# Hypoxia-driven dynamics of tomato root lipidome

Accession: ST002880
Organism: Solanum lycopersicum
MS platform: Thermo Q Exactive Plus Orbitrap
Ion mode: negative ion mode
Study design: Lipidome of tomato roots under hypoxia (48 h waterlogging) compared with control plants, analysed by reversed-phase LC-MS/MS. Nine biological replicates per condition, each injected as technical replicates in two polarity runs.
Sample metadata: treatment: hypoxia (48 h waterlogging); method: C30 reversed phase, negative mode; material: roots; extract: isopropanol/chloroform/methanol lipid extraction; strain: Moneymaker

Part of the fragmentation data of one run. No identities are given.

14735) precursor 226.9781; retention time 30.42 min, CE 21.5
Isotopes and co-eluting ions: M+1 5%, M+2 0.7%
68.9942 8%
112.9842 100%

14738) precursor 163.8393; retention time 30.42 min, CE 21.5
55.0578 4%
62.0916 4%
105.0397 6%
137.1304 5%
163.8392 100%

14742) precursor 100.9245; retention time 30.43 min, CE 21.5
71.0001 23%
100.9245 100%

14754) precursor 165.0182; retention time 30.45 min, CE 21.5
70.0783 68%
103.9342 6%
121.0281 100%
165.0184 27%

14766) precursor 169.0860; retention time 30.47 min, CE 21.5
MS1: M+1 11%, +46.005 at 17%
55.0306 5%
71.0488 10%
72.0712 5%
74.1067 6%
123.0792 7%
125.0592 6%
125.0958 100%
134.8639 13%
134.8937 8%
138.0227 5%
169.0860 45%

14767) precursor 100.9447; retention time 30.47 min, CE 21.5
54.0792 3%
100.9446 100%

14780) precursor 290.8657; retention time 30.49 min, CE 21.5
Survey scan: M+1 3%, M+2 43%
164.8878 10%
258.8756 100%
290.8665 3%

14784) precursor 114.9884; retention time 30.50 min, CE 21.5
55.9710 6%
68.9942 100%
75.9206 6%
97.9296 13%
99.9245 57%
114.9883 7%

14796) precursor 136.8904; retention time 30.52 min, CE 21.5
93.0332 12%
93.0444 7%
136.8905 100%

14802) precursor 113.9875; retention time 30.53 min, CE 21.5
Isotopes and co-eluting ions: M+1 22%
57.0331 4%
59.0487 4%
68.9942 100%
69.9976 90%
97.9300 3%
113.9876 18%

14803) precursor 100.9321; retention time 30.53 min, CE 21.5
70.8796 11%
77.8806 2%
100.9321 100%

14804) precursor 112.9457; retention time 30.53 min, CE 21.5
68.9942 100%

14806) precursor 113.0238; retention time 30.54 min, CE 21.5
68.9942 100%

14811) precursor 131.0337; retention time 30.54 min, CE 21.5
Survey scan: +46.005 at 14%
76.9087 27%
85.0645 26%
87.0437 99%
99.9244 34%
113.9250 100%
131.0337 60%

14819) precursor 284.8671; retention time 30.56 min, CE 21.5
112.9843 16%
158.8894 7%
252.8768 100%

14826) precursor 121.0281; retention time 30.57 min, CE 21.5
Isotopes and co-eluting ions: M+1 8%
61.9869 3%
62.1484 3%
68.4990 3%
69.6179 17%
69.6222 19%
89.9802 3%
121.0281 100%

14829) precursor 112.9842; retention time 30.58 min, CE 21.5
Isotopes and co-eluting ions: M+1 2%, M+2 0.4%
68.9942 100%
112.9842 10%

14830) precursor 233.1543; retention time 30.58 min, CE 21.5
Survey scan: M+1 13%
83.0484 3%
83.9807 2%
112.9841 11%
130.0495 2%
137.0032 3%
138.9987 38%
144.9525 2%
188.9419 7%
200.9388 6%
201.8791 3%
201.9402 7%
233.1543 100%

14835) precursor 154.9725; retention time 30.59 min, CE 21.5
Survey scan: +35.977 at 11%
58.9899 12%
60.9856 24%
68.9942 20%
111.0802 4%
112.9842 100%

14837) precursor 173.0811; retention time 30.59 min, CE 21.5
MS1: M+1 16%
76.9569 6%
111.0802 70%
112.9843 21%
129.8780 9%
173.0810 100%

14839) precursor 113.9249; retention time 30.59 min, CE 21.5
57.0330 5%
59.0486 7%
68.9942 100%
69.9976 91%
113.9249 22%

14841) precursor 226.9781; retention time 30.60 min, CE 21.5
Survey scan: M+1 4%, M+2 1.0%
68.9942 7%
112.9842 100%

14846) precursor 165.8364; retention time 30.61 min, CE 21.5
107.0412 5%
119.8343 5%
122.0316 5%
165.8365 100%

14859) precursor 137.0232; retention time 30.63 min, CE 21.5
71.0943 18%
93.0332 87%
93.0442 66%
97.9830 18%
137.0232 100%

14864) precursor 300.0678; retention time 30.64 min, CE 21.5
68.9941 7%
70.9021 15%
112.9842 100%
118.9230 3%
136.8908 4%
187.9408 5%
211.9390 13%
231.9305 6%
243.9294 9%
255.9292 24%
261.8922 7%
263.8883 11%

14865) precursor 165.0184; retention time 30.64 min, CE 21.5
70.9474 20%
70.9517 16%
94.1168 5%
121.0281 100%
122.0315 6%
165.0184 21%

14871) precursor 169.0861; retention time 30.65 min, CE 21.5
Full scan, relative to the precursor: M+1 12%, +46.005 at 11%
73.0752 5%
101.1158 6%
125.0599 8%
125.0958 100%
134.8637 11%
169.0862 36%

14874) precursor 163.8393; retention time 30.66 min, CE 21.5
163.8393 100%
163.8686 8%
163.8880 17%
164.0333 7%

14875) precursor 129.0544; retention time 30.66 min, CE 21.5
61.9867 26%
65.6440 15%
70.1218 100%
70.1260 38%
85.0280 31%
97.2661 15%
119.2891 15%

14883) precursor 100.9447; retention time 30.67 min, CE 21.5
52.0233 2%
100.9447 100%

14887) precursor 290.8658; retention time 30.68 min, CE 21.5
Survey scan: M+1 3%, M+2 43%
164.8881 10%
258.8757 100%

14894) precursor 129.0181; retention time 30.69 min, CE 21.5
52.6444 27%
65.7176 27%
68.6553 22%
70.9978 100%
85.0279 78%
101.0233 37%

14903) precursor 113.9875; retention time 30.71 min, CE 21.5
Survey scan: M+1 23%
57.0328 3%
59.0486 4%
68.9942 100%
69.9976 91%
97.9301 3%
113.9876 21%

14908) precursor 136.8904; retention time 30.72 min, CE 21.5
93.0331 12%
93.0442 10%
136.8905 100%

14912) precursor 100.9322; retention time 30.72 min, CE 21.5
70.8764 11%
70.8805 5%
100.9321 100%

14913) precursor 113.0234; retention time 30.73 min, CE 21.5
68.9942 100%

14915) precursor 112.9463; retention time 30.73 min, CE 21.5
68.9942 100%

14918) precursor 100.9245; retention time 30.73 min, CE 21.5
99.9244 28%
100.9245 46%
100.9321 100%
100.9446 69%

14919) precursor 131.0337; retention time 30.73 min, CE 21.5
87.0436 100%
113.9251 51%
118.9576 22%
131.0343 21%

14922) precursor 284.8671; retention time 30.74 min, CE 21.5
112.9841 12%
158.8894 11%
252.8770 100%

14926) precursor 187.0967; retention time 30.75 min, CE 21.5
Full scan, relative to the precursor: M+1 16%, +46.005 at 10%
50.0439 3%
99.9241 4%
125.0958 41%
126.0989 5%
142.8966 8%
143.8979 11%
155.8776 4%
158.8913 14%
159.8927 14%
187.0967 100%

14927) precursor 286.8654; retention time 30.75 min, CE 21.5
112.9842 12%
160.8877 11%
254.8540 3%
254.8752 100%
286.8658 4%

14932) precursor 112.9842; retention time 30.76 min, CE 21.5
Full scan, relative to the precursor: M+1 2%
68.9942 100%
112.9842 9%

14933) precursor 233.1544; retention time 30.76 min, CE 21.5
83.0488 3%
100.9245 3%
104.9386 2%
111.0300 2%
112.9842 12%
132.1142 2%
137.0027 2%
138.9988 39%
156.9052 2%
188.9415 7%
200.9396 8%
201.8792 3%
201.9403 8%
233.1544 100%

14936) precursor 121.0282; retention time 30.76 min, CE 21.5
61.9867 3%
94.0281 3%
121.0282 100%

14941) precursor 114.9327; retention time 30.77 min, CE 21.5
68.9942 81%
71.0742 20%
97.9300 7%
99.9243 38%
114.9327 100%

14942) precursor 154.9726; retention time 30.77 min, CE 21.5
58.9899 10%
60.9856 27%
68.9943 15%
111.0804 4%
112.9842 100%

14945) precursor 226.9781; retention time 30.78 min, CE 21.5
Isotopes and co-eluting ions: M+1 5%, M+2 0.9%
68.9942 8%
112.9842 100%

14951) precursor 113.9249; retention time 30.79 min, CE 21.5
59.0486 5%
68.9942 100%
69.9976 92%
113.9248 20%

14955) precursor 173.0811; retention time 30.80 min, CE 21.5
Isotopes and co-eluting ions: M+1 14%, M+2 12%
78.9531 17%
111.0803 48%
112.9841 17%
129.8779 9%
156.8926 5%
167.0745 6%
173.0811 100%

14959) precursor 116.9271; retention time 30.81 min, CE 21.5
73.0279 2%
99.9243 10%
100.9244 1%
116.9271 100%
